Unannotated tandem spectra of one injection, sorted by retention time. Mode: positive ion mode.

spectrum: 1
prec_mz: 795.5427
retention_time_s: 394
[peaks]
m=117.105;h=12
m=185.185;h=9
m=188.104;h=9
m=338.333;h=9
m=359.159;h=9
m=367.278;h=9
m=380.279;h=10
m=393.056;h=9
m=427.181;h=11
m=479.293;h=10
m=480.242;h=11
m=500.307;h=9
m=566.330;h=9
m=585.761;h=11
m=605.398;h=9
m=647.225;h=9
m=793.392;h=12
m=795.541;h=100
//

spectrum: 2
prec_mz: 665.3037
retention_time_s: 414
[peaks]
m=98.989;h=14
m=104.117;h=14
m=119.097;h=16
m=121.112;h=14
m=155.012;h=25
m=165.164;h=14
m=198.979;h=14
m=211.042;h=18
m=212.132;h=15
m=229.050;h=23
m=315.054;h=15
m=317.203;h=14
m=337.145;h=14
m=339.289;h=100
m=340.294;h=29
m=406.064;h=16
m=525.069;h=16
m=541.267;h=14
//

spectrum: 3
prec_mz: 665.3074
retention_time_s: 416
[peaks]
m=105.123;h=14
m=117.924;h=14
m=136.049;h=16
m=137.136;h=14
m=149.087;h=15
m=149.108;h=15
m=155.018;h=38
m=173.022;h=21
m=173.134;h=16
m=279.226;h=15
m=337.313;h=15
m=339.292;h=100
m=340.287;h=25
m=351.256;h=26
m=357.192;h=14
m=396.288;h=15
m=479.254;h=14
m=572.311;h=14
//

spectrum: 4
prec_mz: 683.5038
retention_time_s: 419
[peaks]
m=93.059;h=11
m=119.095;h=10
m=136.067;h=10
m=184.072;h=9
m=185.133;h=8
m=250.925;h=8
m=254.153;h=9
m=302.052;h=12
m=348.143;h=9
m=387.260;h=9
m=434.319;h=8
m=435.741;h=9
m=470.275;h=10
m=506.359;h=9
m=511.278;h=8
m=588.217;h=9
m=612.289;h=9
m=683.505;h=100
//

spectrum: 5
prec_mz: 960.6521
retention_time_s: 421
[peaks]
m=104.115;h=18
m=334.014;h=7
m=367.998;h=7
m=452.146;h=7
m=480.343;h=78
m=481.349;h=42
m=481.426;h=8
m=482.359;h=10
m=501.304;h=7
m=502.324;h=44
m=503.326;h=22
m=504.342;h=20
m=522.354;h=100
m=522.426;h=11
m=523.360;h=30
m=524.358;h=10
m=544.332;h=10
m=545.337;h=7
//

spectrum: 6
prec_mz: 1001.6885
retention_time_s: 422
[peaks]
m=104.113;h=15
m=169.037;h=14
m=363.342;h=10
m=429.736;h=10
m=448.311;h=10
m=469.323;h=10
m=480.229;h=11
m=480.344;h=34
m=482.345;h=13
m=502.329;h=14
m=518.300;h=10
m=522.354;h=62
m=523.378;h=12
m=544.337;h=100
m=545.345;h=30
m=546.344;h=15
m=606.137;h=10
m=1001.692;h=11
//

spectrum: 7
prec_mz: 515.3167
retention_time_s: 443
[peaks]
m=85.038;h=9
m=98.993;h=12
m=111.051;h=10
m=120.976;h=9
m=140.070;h=12
m=140.113;h=13
m=143.024;h=10
m=147.120;h=10
m=149.099;h=10
m=227.092;h=10
m=231.217;h=12
m=274.283;h=9
m=353.284;h=12
m=381.194;h=9
m=391.214;h=12
m=419.346;h=14
m=513.478;h=11
m=515.318;h=100
//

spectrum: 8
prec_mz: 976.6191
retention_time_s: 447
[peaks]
m=106.058;h=10
m=273.184;h=9
m=312.192;h=8
m=341.306;h=40
m=342.307;h=24
m=458.087;h=10
m=464.315;h=21
m=465.312;h=9
m=482.322;h=100
m=483.331;h=30
m=484.338;h=12
m=537.395;h=21
m=539.259;h=12
m=548.291;h=9
m=552.175;h=10
m=569.224;h=9
m=597.224;h=9
m=600.200;h=9
//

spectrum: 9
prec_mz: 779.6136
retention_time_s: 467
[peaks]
m=89.071;h=4
m=142.955;h=5
m=156.929;h=5
m=164.925;h=4
m=175.112;h=4
m=265.197;h=4
m=296.307;h=5
m=305.083;h=5
m=321.240;h=100
m=322.245;h=21
m=322.315;h=5
m=323.219;h=9
m=323.256;h=31
m=325.273;h=4
m=481.364;h=8
m=555.315;h=5
m=697.309;h=4
m=777.532;h=10
//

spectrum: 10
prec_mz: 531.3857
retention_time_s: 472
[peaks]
m=89.013;h=9
m=93.057;h=10
m=115.024;h=9
m=115.043;h=9
m=125.097;h=10
m=135.120;h=9
m=143.022;h=23
m=147.101;h=8
m=160.987;h=9
m=243.003;h=9
m=327.197;h=8
m=329.221;h=8
m=341.308;h=8
m=384.804;h=11
m=477.228;h=9
m=513.384;h=9
m=529.374;h=9
m=531.383;h=100
//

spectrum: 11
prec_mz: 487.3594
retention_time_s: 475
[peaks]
m=68.904;h=9
m=95.095;h=10
m=145.008;h=8
m=149.123;h=8
m=190.969;h=8
m=195.012;h=9
m=200.063;h=8
m=203.097;h=8
m=231.135;h=8
m=256.265;h=8
m=287.252;h=10
m=309.191;h=8
m=313.142;h=8
m=343.228;h=15
m=449.314;h=10
m=473.272;h=8
m=485.300;h=9
m=487.360;h=100
//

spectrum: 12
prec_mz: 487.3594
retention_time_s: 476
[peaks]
m=122.111;h=11
m=127.083;h=16
m=158.832;h=14
m=175.096;h=13
m=180.118;h=13
m=180.906;h=11
m=191.178;h=15
m=231.122;h=13
m=248.046;h=13
m=252.183;h=12
m=300.169;h=11
m=321.277;h=11
m=322.268;h=11
m=361.181;h=11
m=476.681;h=14
m=478.693;h=12
m=485.365;h=15
m=487.361;h=100
//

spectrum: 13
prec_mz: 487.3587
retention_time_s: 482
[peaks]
m=133.090;h=11
m=167.112;h=9
m=185.104;h=13
m=187.149;h=13
m=188.983;h=11
m=195.073;h=11
m=197.097;h=14
m=226.158;h=9
m=247.123;h=9
m=274.151;h=11
m=321.274;h=8
m=343.261;h=15
m=364.070;h=12
m=376.273;h=10
m=428.296;h=9
m=444.352;h=10
m=471.237;h=10
m=487.361;h=100
//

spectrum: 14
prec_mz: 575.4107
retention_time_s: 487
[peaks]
m=130.076;h=12
m=137.085;h=12
m=155.015;h=22
m=165.103;h=14
m=168.079;h=12
m=188.118;h=20
m=192.039;h=15
m=291.230;h=12
m=331.143;h=12
m=335.254;h=13
m=339.302;h=12
m=369.330;h=15
m=413.840;h=14
m=429.275;h=14
m=485.383;h=15
m=526.246;h=12
m=550.250;h=14
m=575.412;h=100
//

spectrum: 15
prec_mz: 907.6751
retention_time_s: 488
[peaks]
m=138.031;h=5
m=147.079;h=5
m=198.979;h=5
m=205.113;h=5
m=221.131;h=5
m=264.890;h=5
m=390.306;h=5
m=392.284;h=5
m=432.986;h=5
m=458.657;h=5
m=464.371;h=5
m=464.971;h=5
m=465.333;h=100
m=466.337;h=18
m=467.337;h=10
m=483.354;h=5
m=484.335;h=5
m=545.786;h=6
//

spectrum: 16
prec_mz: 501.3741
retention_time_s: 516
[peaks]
m=107.095;h=10
m=121.022;h=8
m=140.075;h=10
m=179.074;h=9
m=196.104;h=7
m=237.109;h=8
m=264.272;h=8
m=307.208;h=8
m=314.202;h=16
m=335.283;h=8
m=351.069;h=11
m=372.213;h=8
m=389.176;h=8
m=422.883;h=8
m=484.298;h=12
m=499.335;h=14
m=499.381;h=11
m=501.374;h=100
//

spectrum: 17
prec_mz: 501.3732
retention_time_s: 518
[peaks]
m=120.974;h=11
m=135.123;h=10
m=172.027;h=10
m=175.038;h=10
m=180.041;h=9
m=226.107;h=11
m=229.205;h=10
m=295.186;h=13
m=342.216;h=9
m=349.339;h=10
m=372.239;h=9
m=433.056;h=12
m=445.274;h=10
m=457.287;h=19
m=463.317;h=21
m=467.112;h=9
m=499.335;h=36
m=501.374;h=100
//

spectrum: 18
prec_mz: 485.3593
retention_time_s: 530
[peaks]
m=81.924;h=10
m=83.059;h=13
m=169.032;h=14
m=173.132;h=10
m=201.057;h=12
m=201.164;h=14
m=202.174;h=14
m=211.988;h=11
m=220.119;h=13
m=234.901;h=11
m=275.050;h=11
m=369.984;h=10
m=413.335;h=11
m=428.316;h=11
m=437.294;h=11
m=462.433;h=13
m=482.170;h=11
m=485.356;h=100
//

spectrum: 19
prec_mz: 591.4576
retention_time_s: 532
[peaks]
m=97.020;h=8
m=104.117;h=8
m=165.101;h=8
m=211.144;h=7
m=213.194;h=9
m=223.125;h=7
m=233.162;h=6
m=257.122;h=8
m=292.192;h=6
m=293.214;h=12
m=294.212;h=7
m=321.243;h=14
m=321.370;h=9
m=453.233;h=7
m=467.280;h=7
m=553.190;h=6
m=589.472;h=7
m=591.457;h=100
//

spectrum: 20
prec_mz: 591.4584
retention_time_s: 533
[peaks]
m=165.027;h=6
m=184.076;h=6
m=214.094;h=6
m=217.065;h=5
m=232.134;h=5
m=293.210;h=9
m=293.276;h=9
m=305.239;h=5
m=309.337;h=6
m=321.243;h=15
m=333.898;h=6
m=501.424;h=5
m=502.038;h=6
m=537.424;h=7
m=557.415;h=6
m=588.450;h=9
m=589.466;h=6
m=591.460;h=100
//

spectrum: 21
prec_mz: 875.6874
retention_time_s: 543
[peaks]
m=184.079;h=4
m=376.744;h=4
m=393.289;h=4
m=398.172;h=5
m=400.190;h=5
m=405.340;h=4
m=419.045;h=5
m=449.338;h=100
m=449.396;h=10
m=450.179;h=5
m=450.344;h=33
m=450.414;h=4
m=450.478;h=5
m=451.338;h=7
m=467.349;h=79
m=468.350;h=22
m=469.351;h=8
m=537.398;h=10
//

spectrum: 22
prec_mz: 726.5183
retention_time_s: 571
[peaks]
m=117.104;h=95
m=175.135;h=85
m=176.137;h=54
m=178.118;h=63
m=186.068;h=63
m=186.124;h=57
m=191.123;h=64
m=215.146;h=100
m=233.179;h=66
m=279.180;h=57
m=299.147;h=52
m=302.706;h=52
m=325.815;h=61
m=386.217;h=57
m=430.169;h=62
m=523.363;h=53
m=589.554;h=55
m=685.420;h=84
//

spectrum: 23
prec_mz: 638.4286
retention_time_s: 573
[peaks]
m=87.052;h=100
m=93.075;h=51
m=115.084;h=57
m=145.114;h=71
m=157.131;h=57
m=159.894;h=93
m=200.119;h=64
m=203.128;h=100
m=229.151;h=62
m=234.119;h=50
m=271.806;h=52
m=293.086;h=54
m=312.980;h=76
m=313.209;h=60
m=342.738;h=67
m=431.226;h=54
m=588.478;h=62
m=636.410;h=50
//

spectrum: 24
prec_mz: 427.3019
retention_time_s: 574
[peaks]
m=85.115;h=12
m=131.094;h=15
m=145.922;h=14
m=149.060;h=12
m=163.080;h=14
m=163.120;h=13
m=165.095;h=100
m=175.162;h=14
m=178.107;h=14
m=211.204;h=12
m=285.217;h=12
m=317.313;h=14
m=324.339;h=16
m=361.783;h=16
m=370.133;h=14
m=394.863;h=13
m=406.301;h=13
m=425.275;h=12
//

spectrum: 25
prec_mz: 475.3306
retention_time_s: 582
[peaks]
m=124.080;h=5
m=124.999;h=4
m=132.101;h=4
m=187.099;h=4
m=188.105;h=7
m=214.123;h=4
m=215.130;h=8
m=216.139;h=13
m=228.139;h=6
m=242.153;h=6
m=243.163;h=9
m=244.169;h=4
m=258.186;h=100
m=259.190;h=17
m=387.205;h=3
m=472.356;h=3
m=473.293;h=5
m=473.350;h=4
//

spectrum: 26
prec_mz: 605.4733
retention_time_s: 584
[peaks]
m=145.111;h=6
m=164.014;h=6
m=181.091;h=7
m=243.124;h=6
m=266.179;h=5
m=280.150;h=6
m=307.224;h=26
m=308.229;h=18
m=321.240;h=14
m=322.238;h=10
m=388.215;h=6
m=426.282;h=6
m=440.183;h=5
m=534.623;h=7
m=539.017;h=6
m=602.437;h=5
m=603.409;h=24
m=605.472;h=100
//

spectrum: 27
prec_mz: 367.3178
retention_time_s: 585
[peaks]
m=75.104;h=21
m=85.107;h=21
m=105.082;h=27
m=115.118;h=29
m=123.119;h=21
m=147.120;h=18
m=183.187;h=20
m=184.202;h=22
m=203.108;h=20
m=229.103;h=25
m=242.251;h=20
m=295.145;h=24
m=298.144;h=21
m=324.324;h=100
m=325.327;h=25
m=325.333;h=24
m=325.346;h=42
m=360.977;h=24
//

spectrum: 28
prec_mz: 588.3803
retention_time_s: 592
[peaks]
m=81.048;h=16
m=101.065;h=25
m=161.163;h=17
m=168.040;h=18
m=175.019;h=19
m=175.148;h=17
m=177.125;h=19
m=196.870;h=17
m=217.141;h=19
m=284.821;h=17
m=301.152;h=100
m=307.291;h=19
m=319.231;h=17
m=344.772;h=17
m=360.294;h=18
m=429.284;h=17
m=549.031;h=23
m=588.385;h=70
//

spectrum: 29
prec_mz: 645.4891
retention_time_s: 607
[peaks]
m=91.065;h=8
m=116.916;h=11
m=140.082;h=11
m=162.914;h=10
m=163.153;h=13
m=167.099;h=10
m=175.139;h=13
m=200.043;h=9
m=285.143;h=12
m=310.253;h=12
m=311.157;h=10
m=326.795;h=10
m=359.155;h=11
m=395.151;h=13
m=415.163;h=9
m=487.259;h=11
m=583.022;h=10
m=645.489;h=100
//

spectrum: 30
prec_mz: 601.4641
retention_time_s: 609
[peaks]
m=139.131;h=12
m=150.998;h=9
m=178.120;h=15
m=199.038;h=12
m=273.246;h=11
m=327.097;h=10
m=353.437;h=13
m=377.299;h=12
m=397.220;h=15
m=418.341;h=10
m=437.186;h=11
m=447.352;h=12
m=494.115;h=13
m=525.448;h=14
m=585.371;h=11
m=595.073;h=10
m=599.548;h=17
m=601.461;h=100
//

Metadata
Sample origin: Mus musculus
Instrument: maXis
Preparation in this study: Tissue and swab extracts in ethanol-water (9:1) or methanol-water (1:1) with sulfa drug internal standards; reverse phase C18 LC-MS, ESI positive, maXis impact HD QTOF.
Sample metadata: health: healthy; method: extraction methanol-water (1:1); C18 positive ESI; genotype: specific pathogen free; sex: female; extract: methanol-water (1:1)
Title: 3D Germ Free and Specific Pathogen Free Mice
